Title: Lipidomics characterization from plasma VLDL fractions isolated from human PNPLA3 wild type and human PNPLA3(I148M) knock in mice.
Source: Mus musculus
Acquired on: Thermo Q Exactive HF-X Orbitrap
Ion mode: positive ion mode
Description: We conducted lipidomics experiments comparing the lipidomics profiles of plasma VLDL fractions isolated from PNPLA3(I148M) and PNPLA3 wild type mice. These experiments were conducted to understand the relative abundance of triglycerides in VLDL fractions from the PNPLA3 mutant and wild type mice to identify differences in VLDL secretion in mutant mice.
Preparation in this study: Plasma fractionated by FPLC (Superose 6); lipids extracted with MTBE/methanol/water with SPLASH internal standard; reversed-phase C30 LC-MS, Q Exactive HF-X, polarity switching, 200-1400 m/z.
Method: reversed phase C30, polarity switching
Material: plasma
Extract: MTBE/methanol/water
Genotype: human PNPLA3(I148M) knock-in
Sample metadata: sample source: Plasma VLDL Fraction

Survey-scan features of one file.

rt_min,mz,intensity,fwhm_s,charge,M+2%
6.77,392.3733,1.5e5,11,-,-
6.78,688.5209,3.8e5,66,1,-
6.78,384.3470,3.6e5,122,-,-
6.78,392.3366,1.2e5,79,-,-
6.78,375.3470,1.1e5,5,-,-
6.78,291.2533,1.1e5,49,-,-
6.78,327.2016,1.1e5,76,-,-
6.80,629.5030,2.5e5,85,-,-
6.80,760.5782,2.1e5,211,-,-
6.80,452.3581,1.3e5,98,-,-
6.80,791.5924,1.2e5,54,-,-
6.80,421.3519,1.2e5,69,-,-
6.81,644.4947,4.6e5,265,1,-
6.81,746.5626,4.0e5,81,-,-
6.81,453.3981,1.7e5,191,-,-
6.83,436.3419,3.3e5,9,1,-
6.83,429.2402,3.0e5,7,-,-
6.83,479.3485,2.7e5,10,1,-
6.83,803.5437,2.5e5,9,-,-
6.83,601.4717,2.3e5,51,-,-
6.83,279.1583,1.7e5,28,-,-
6.83,496.3857,1.2e5,87,-,-
6.84,469.3931,2.0e5,152,-,-
6.84,529.3254,1.6e5,11,-,-
6.84,450.3579,1.4e5,9,-,-
6.84,435.3222,1.4e5,11,-,-
6.84,209.0809,1.3e5,8,-,-
6.84,328.2845,1.3e5,263,-,-
6.84,761.5822,1.1e5,60,-,-
6.86,497.4242,2.5e5,77,-,-
6.86,336.3256,2.5e5,90,-,-
6.87,215.2199,1.1e5,19,-,-
6.89,672.5258,4.3e5,205,-,-
6.90,448.3376,1.2e5,60,-,-
6.90,378.3209,1.0e5,24,-,-
6.91,790.5894,2.7e5,53,-,-
6.91,513.4194,2.1e5,260,-,-
6.91,339.3733,1.2e5,86,-,-
6.91,382.4406,1.0e5,4,-,-
6.93,673.5293,1.9e5,86,-,-
6.93,572.4643,1.3e5,40,-,-
6.94,388.3420,3.3e5,6,-,-
6.94,416.3733,1.1e5,4,-,-
6.94,429.3187,1.1e5,28,-,-
6.96,776.5735,1.7e5,53,-,-
6.96,227.2117,1.0e5,102,-,-
6.97,716.5518,3.4e5,197,-,-
6.97,659.5137,3.1e5,232,-,-
6.97,585.4770,2.7e5,200,-,-
6.97,478.4104,1.3e5,121,-,-
6.97,487.3606,1.3e5,45,-,-
6.99,733.5505,1.3e5,41,-,-
6.99,381.3404,1.1e5,77,-,-
7.00,470.3510,1.2e5,12,-,-
7.00,484.4118,1.2e5,16,-,-
7.02,804.6048,1.6e5,49,-,-
7.02,409.3715,1.2e5,118,-,-
7.02,378.3579,1.1e5,89,-,-
7.04,312.3259,1.4e5,6,-,-
7.04,740.6998,1.1e5,39,-,-
7.04,327.1776,1.1e5,39,-,-
7.05,717.5559,1.4e5,81,-,-
7.12,396.3470,1.1e5,4,-,-
7.14,292.0142,1.1e5,25,-,-
7.20,760.6667,2.3e5,44,-,-
7.20,759.6731,1.6e5,42,-,-
7.21,203.1503,1.1e5,54,-,-
7.24,392.3733,1.9e5,6,-,-
7.24,266.1964,1.1e5,17,-,-
7.27,720.6526,1.3e5,38,-,-
7.29,420.3681,1.7e5,114,-,-
7.29,290.2839,1.1e5,4,-,-
7.32,683.6092,4.4e5,43,-,-
7.33,665.5972,3.3e5,42,1,-
7.35,353.3025,2.2e5,6,-,-
7.35,716.6305,1.7e5,90,-,-
7.35,769.7146,1.6e5,38,-,-
7.35,760.6963,1.4e5,17,-,-
7.35,701.6907,1.1e5,45,-,-
7.36,679.6354,3.0e5,88,1,-
7.36,740.5780,2.0e5,42,-,-
7.38,224.9088,1.0e5,11,-,-
7.39,707.1694,1.7e5,7,-,-
7.39,786.6856,1.3e5,38,-,-
7.39,762.6940,1.1e5,16,-,-
7.39,229.1046,1.1e5,159,-,-
7.42,297.2033,1.2e5,25,-,-
7.42,210.1602,1.1e5,32,-,-
7.43,705.6387,4.7e5,44,1,-
7.45,725.6877,2.8e5,44,1,-
7.45,266.1385,1.1e5,320,-,-
7.45,266.1965,1.1e5,15,-,-
7.52,256.0866,1.7e5,3,-,-
7.55,760.6963,1.3e5,34,-,-
7.57,455.2963,1.1e5,55,-,-
7.58,875.7566,1.7e5,23,-,-
7.58,701.6907,1.2e5,45,-,-
7.58,786.6859,1.1e5,41,-,-
7.60,739.5739,3.9e5,41,-,-
7.60,684.6126,1.9e5,25,-,-
7.60,726.6109,1.6e5,45,-,-
7.61,407.3339,1.4e5,156,-,-
7.61,720.6525,1.1e5,38,-,-
7.63,256.2270,1.2e5,120,-,-
7.66,719.6082,1.1e5,19,-,-
7.66,771.6726,1.0e5,10,-,-
7.68,761.6935,1.8e5,34,1,-
7.70,492.4027,1.9e5,17,1,-
7.71,470.4205,2.4e5,21,1,-
7.71,706.6421,1.1e5,25,-,-
7.71,327.2018,1.0e5,12,-,-
7.73,306.0312,1.1e5,39,-,-
7.76,409.3119,2.1e5,117,-,-
7.79,393.2973,1.0e5,62,-,-
7.80,216.1594,1.0e5,35,-,-
7.82,266.1473,1.1e5,27,-,-
7.85,309.1672,1.1e5,217,-,-
7.86,423.3449,2.2e5,65,-,-
7.91,419.3152,1.9e5,54,-,-
7.92,437.3608,2.0e5,94,-,-
8.07,256.0867,1.4e5,36,-,-
8.08,306.0312,1.0e5,34,-,-
8.11,224.0116,1.5e5,12,-,-
8.14,339.3451,4.4e5,137,-,-
8.16,404.3313,1.3e5,145,-,-
8.19,228.1456,1.1e5,149,-,-
8.20,318.3002,1.2e5,147,-,-
8.22,309.2033,1.1e5,113,-,-
8.22,675.6768,1.0e5,43,-,-
8.25,360.3234,5.0e5,100,-,-
8.25,441.2977,2.2e5,58,1,-
8.26,355.3683,1.0e5,74,-,-
8.27,305.0289,1.1e5,67,-,-
8.38,225.0653,1.3e5,8,-,-
8.39,751.6330,4.0e5,13,1,-
8.39,443.1829,1.6e5,20,-,-
8.39,786.6856,1.1e5,12,-,-
8.41,223.0698,3.1e5,11,-,-
8.41,288.9218,2.3e5,244,-,-
8.41,709.6820,1.7e5,50,1,-
8.41,517.2565,1.1e5,190,-,-
8.42,277.0693,2.0e5,59,-,-
8.53,675.6769,1.0e5,17,-,-
8.58,697.6579,1.1e5,29,-,-
8.60,776.2327,4.5e5,7,1,49
8.60,361.3270,1.2e5,114,-,-
9.03,313.1618,1.1e5,177,-,-
9.13,230.1751,1.1e5,141,-,-
9.26,429.3187,1.0e5,89,-,-
9.28,293.2087,1.1e5,168,-,-
9.38,293.2697,1.0e5,126,-,-
9.44,512.5041,1.8e5,58,-,-
9.59,626.2157,1.5e5,6,1,-
9.63,340.3574,3.1e5,6,-,-
9.66,447.3451,1.9e5,52,-,-
9.68,466.5349,5.2e5,6,1,-
9.68,786.6323,2.9e5,9,1,-
9.84,850.2519,2.8e5,8,-,-
9.84,852.2506,2.3e5,6,1,-
9.85,851.2523,2.6e5,7,-,-
9.91,854.5546,1.2e5,21,-,-
9.93,266.1475,1.1e5,227,-,-
10.05,378.3209,1.0e5,33,-,-
10.07,220.9346,1.1e5,288,-,-
10.10,787.6348,1.7e5,10,-,-
10.10,323.1825,1.3e5,279,-,-
10.15,786.6322,3.5e5,10,-,-
10.15,640.5862,1.0e5,14,-,-
10.18,322.2527,1.4e5,38,-,-
10.22,546.4886,1.0e5,28,-,-
10.25,674.6200,3.5e5,43,1,-
10.27,745.6571,4.3e5,55,1,-
10.27,689.5243,1.3e5,211,-,-
10.27,309.1305,1.1e5,198,-,-
10.28,225.1960,1.1e5,59,-,-
10.34,395.3502,4.0e5,96,-,-
10.35,639.5826,2.0e5,31,-,-
10.35,215.1755,1.1e5,203,-,-
10.37,660.6087,2.4e5,32,-,-
10.38,226.0992,1.1e5,167,-,-
10.44,256.0869,1.5e5,62,-,-
10.44,717.6137,1.3e5,253,-,-
10.44,204.1343,1.0e5,18,-,-
10.49,480.5505,1.1e5,6,-,-
10.49,343.2243,1.1e5,58,-,-
10.50,800.5923,1.1e5,8,-,-
10.55,259.1400,1.9e5,404,-,-
10.58,238.1659,1.1e5,60,-,-
10.59,531.4078,3.9e5,7,1,-
10.59,553.3898,2.2e5,6,-,-
10.59,804.5549,1.7e5,15,1,-
10.61,701.5603,3.7e5,10,1,-
10.61,338.2173,1.1e5,114,-,-
10.62,317.1568,1.4e5,343,-,-
10.62,327.2016,1.1e5,42,-,-
10.65,219.0858,1.0e5,64,-,-
10.66,333.2397,1.2e5,158,-,-
10.72,806.5540,3.1e5,22,1,-
10.72,322.2526,2.8e5,8,-,-
10.74,283.2128,1.2e5,219,-,-
10.74,345.0471,1.1e5,98,-,-
10.75,255.1062,4.5e5,224,-,-
10.75,369.2977,1.5e5,229,-,-
10.78,705.5907,3.6e5,38,1,-
10.80,494.4763,2.3e5,210,-,-
10.84,874.5573,1.6e5,9,-,-
10.86,408.3320,1.3e5,196,-,-
10.89,293.2697,1.1e5,95,-,-
10.93,287.1827,1.1e5,55,-,-
10.94,291.2535,1.1e5,241,-,-
10.94,295.2127,1.0e5,137,-,-
10.97,830.5692,2.8e5,11,1,36
10.97,302.2336,1.3e5,321,-,-
10.99,780.5544,2.5e5,11,1,-
10.99,800.5922,1.6e5,10,-,-
10.99,663.6402,1.5e5,33,1,-
11.05,415.2112,1.6e5,152,-,-
11.06,567.4920,1.1e5,86,-,-
11.08,350.2980,1.9e5,265,-,-
11.08,700.2345,1.4e5,7,1,-
11.09,924.2702,2.2e5,6,-,-
11.09,925.2717,2.2e5,5,1,47
11.09,414.2697,1.1e5,19,-,-
11.14,405.1254,1.6e5,156,-,-
11.15,671.6087,1.3e5,28,-,-
11.15,258.1560,1.2e5,285,-,-
11.22,356.9092,1.5e5,234,-,-
11.24,689.5597,1.7e5,9,1,-
11.27,208.1332,1.2e5,231,-,-
11.28,307.2489,1.1e5,196,-,-
11.30,335.2553,1.0e5,86,-,-
11.31,301.1619,1.3e5,300,-,-
11.33,266.2226,1.1e5,12,-,-
11.34,227.1005,1.1e5,46,-,-
11.34,242.1610,1.0e5,34,-,-
11.37,257.1721,1.6e5,209,-,-
11.37,226.1298,1.3e5,327,-,-
11.39,211.0927,1.0e5,188,-,-
11.50,780.5543,4.6e5,11,1,-
11.50,540.5356,1.8e5,24,-,-
11.50,760.6669,1.3e5,96,-,-
11.50,487.3607,1.3e5,88,-,-
11.50,293.1721,1.3e5,331,-,-
11.52,295.2127,1.1e5,27,-,-
11.56,270.1558,1.1e5,241,-,-
11.56,331.2090,1.0e5,7,-,-
11.58,240.1452,1.7e5,352,-,-
11.59,293.2087,1.2e5,48,-,-
11.61,263.1249,2.2e5,279,-,-
11.61,269.1971,1.4e5,256,-,-
11.61,353.1931,1.2e5,39,-,-
11.61,414.2697,1.1e5,42,-,-
11.62,245.1719,1.9e5,271,-,-
11.65,244.1404,1.4e5,354,-,-
11.65,209.1648,1.1e5,299,-,-
11.65,267.1929,1.0e5,249,-,-
11.67,241.0696,1.2e5,225,-,-
11.67,476.3066,1.1e5,292,-,-
11.71,228.1456,1.2e5,229,-,-
11.71,356.2852,1.1e5,149,-,-
11.73,776.5731,1.0e5,24,-,-
11.74,508.5819,1.2e5,10,-,-
11.77,267.1569,1.5e5,361,-,-
11.77,231.1591,1.3e5,203,-,-
11.77,230.1751,1.1e5,45,-,-
11.81,323.1455,1.1e5,220,-,-
11.83,327.2016,1.0e5,35,-,-
11.84,457.2772,1.8e5,150,-,-
11.84,207.0852,1.4e5,271,-,-
11.84,249.1707,1.4e5,335,-,-
11.86,268.1762,1.7e5,233,-,-
11.86,271.1764,1.2e5,56,-,-
11.86,268.1020,1.0e5,74,-,-
11.87,287.1826,1.1e5,19,-,-
11.92,393.3380,1.5e5,10,-,-
11.95,266.1384,1.4e5,17,-,-
11.96,744.5542,2.1e5,11,1,-
11.96,311.1824,1.7e5,222,-,-
11.99,251.2230,1.1e5,192,-,-
12.00,570.5478,1.5e5,4,-,-
12.00,283.2128,1.3e5,27,-,-
12.00,249.1462,1.1e5,82,-,-
12.02,847.6042,1.9e5,7,-,-
12.02,239.0801,1.3e5,60,-,-
12.02,732.6890,1.2e5,11,-,-
12.02,280.0966,1.1e5,28,-,-
12.03,295.2242,1.1e5,208,-,-
12.03,295.2491,1.1e5,240,-,-
12.05,700.6363,2.7e5,26,-,-
12.05,309.2033,1.5e5,33,-,-
12.05,685.5692,1.1e5,11,-,-
12.05,487.3603,1.1e5,23,-,-
12.06,758.6776,3.0e5,23,-,-
12.06,248.1352,1.5e5,132,-,-
12.06,421.3518,1.4e5,142,-,-
12.08,704.6603,4.2e5,19,-,-
12.08,255.1815,2.5e5,181,-,-
12.09,508.5817,2.7e5,8,-,-
12.09,669.6206,1.9e5,27,-,-
12.09,415.3032,1.7e5,170,-,-
12.09,425.3660,1.6e5,228,-,-
12.09,550.5393,1.3e5,7,-,-
12.11,509.5854,1.6e5,5,-,-
12.11,291.2535,1.5e5,41,-,-
12.12,744.7014,3.2e5,26,-,-
12.12,724.7059,1.6e5,9,-,-
12.12,338.2173,1.5e5,55,-,-
12.12,269.1607,1.5e5,222,-,-
12.12,240.1530,1.2e5,264,-,-
12.12,801.7281,1.1e5,15,-,-
12.12,740.5793,1.1e5,5,-,-
12.15,710.6163,3.6e5,30,-,-
12.15,294.1549,1.8e5,210,-,-
12.15,204.1595,1.5e5,28,-,-
12.15,294.2277,1.3e5,191,-,-
12.15,313.1618,1.3e5,133,-,-
12.15,343.2242,1.2e5,67,-,-
12.15,690.6475,1.2e5,8,-,-
12.15,293.2697,1.1e5,9,-,-
12.17,496.3850,1.3e5,131,-,-
12.17,353.9360,1.1e5,11,-,-
12.17,220.9346,1.1e5,18,-,-
12.18,731.6883,4.7e5,19,-,-
12.18,798.7203,3.2e5,29,1,78
12.18,755.6775,2.7e5,29,1,-
12.18,750.7234,2.0e5,21,-,-
12.18,210.1794,1.7e5,23,-,-
12.19,771.6950,2.4e5,17,1,-
12.19,855.7416,1.3e5,14,-,-
12.19,645.4984,1.2e5,6,-,-
12.21,547.4000,1.7e5,5,-,-
12.21,231.1349,1.5e5,117,-,-
12.21,313.1166,1.2e5,187,-,-
12.21,776.5744,1.1e5,11,-,-
12.22,709.6920,4.8e5,21,-,-
12.22,753.7194,4.2e5,26,-,-
12.22,201.6379,3.1e5,11,-,-
12.22,351.3296,2.0e5,358,-,-
12.22,251.1252,1.8e5,36,-,-
12.22,232.1545,1.7e5,310,-,-
12.22,297.2033,1.6e5,240,-,-
12.22,333.2397,1.3e5,57,-,-
12.22,294.9388,1.3e5,183,-,-
12.22,201.8943,1.2e5,9,-,-
12.22,339.2139,1.2e5,212,-,-
12.24,814.7147,3.8e5,21,-,-
12.24,860.7652,3.1e5,26,-,-
12.24,477.4782,3.1e5,44,-,-
12.24,546.4883,2.8e5,12,-,-
12.24,313.1981,2.4e5,33,-,-
12.24,201.6437,2.1e5,11,-,-
12.24,647.6461,2.0e5,11,-,-
12.24,329.1932,1.9e5,230,-,-
12.24,668.6660,1.9e5,25,-,-
12.24,422.7620,1.8e5,4,-,-
12.24,726.6118,1.7e5,19,-,-
12.24,290.2337,1.6e5,170,-,-
12.24,201.8889,1.6e5,10,-,-
12.24,265.2022,1.6e5,134,-,-
12.24,257.1358,1.6e5,227,-,-
12.24,546.2855,1.5e5,6,-,-
12.24,408.3319,1.3e5,11,-,-
12.25,360.3234,4.1e5,7,-,-
12.25,556.5304,3.9e5,13,-,-
12.25,684.6122,2.6e5,33,-,-
12.25,723.7089,2.6e5,23,-,-
12.25,226.9514,2.3e5,94,-,-
12.25,241.0696,1.9e5,12,-,-
12.25,725.5560,1.9e5,7,-,-
12.25,289.1618,1.8e5,47,-,-
12.25,550.5393,1.7e5,12,-,-
12.25,328.2844,1.5e5,7,-,-
12.25,384.3258,1.4e5,24,-,-
12.25,240.1083,1.4e5,6,-,-
12.25,203.1503,1.3e5,156,-,-
12.25,356.9093,1.2e5,4,-,-
12.27,681.5792,4.7e5,9,1,-
12.27,237.0959,3.2e5,12,-,-
12.27,393.4218,2.7e5,6,-,-
12.27,710.6955,1.9e5,19,-,-
12.27,706.5386,1.7e5,11,-,-
12.27,577.5672,1.6e5,77,-,-
12.28,251.1114,4.8e5,12,-,-
12.28,353.1544,3.7e5,13,-,-
12.28,265.0906,2.9e5,13,-,-
12.28,323.1453,2.5e5,11,-,-
12.28,517.2566,2.2e5,20,-,-
12.28,276.1067,2.1e5,58,-,-
12.28,381.2973,1.9e5,6,-,-
12.28,257.1606,1.7e5,102,-,-
12.28,260.1353,1.6e5,21,-,-
12.28,443.1830,1.6e5,57,-,-
12.28,226.1298,1.5e5,64,-,-
12.28,214.0498,1.4e5,18,-,-
12.28,365.1923,1.3e5,12,-,-
12.30,738.5855,5.0e5,7,-,-
12.30,269.0646,4.9e5,13,-,-
12.30,395.3504,4.4e5,13,-,-
12.30,409.3128,3.8e5,11,-,-
12.30,279.1063,3.5e5,10,-,-
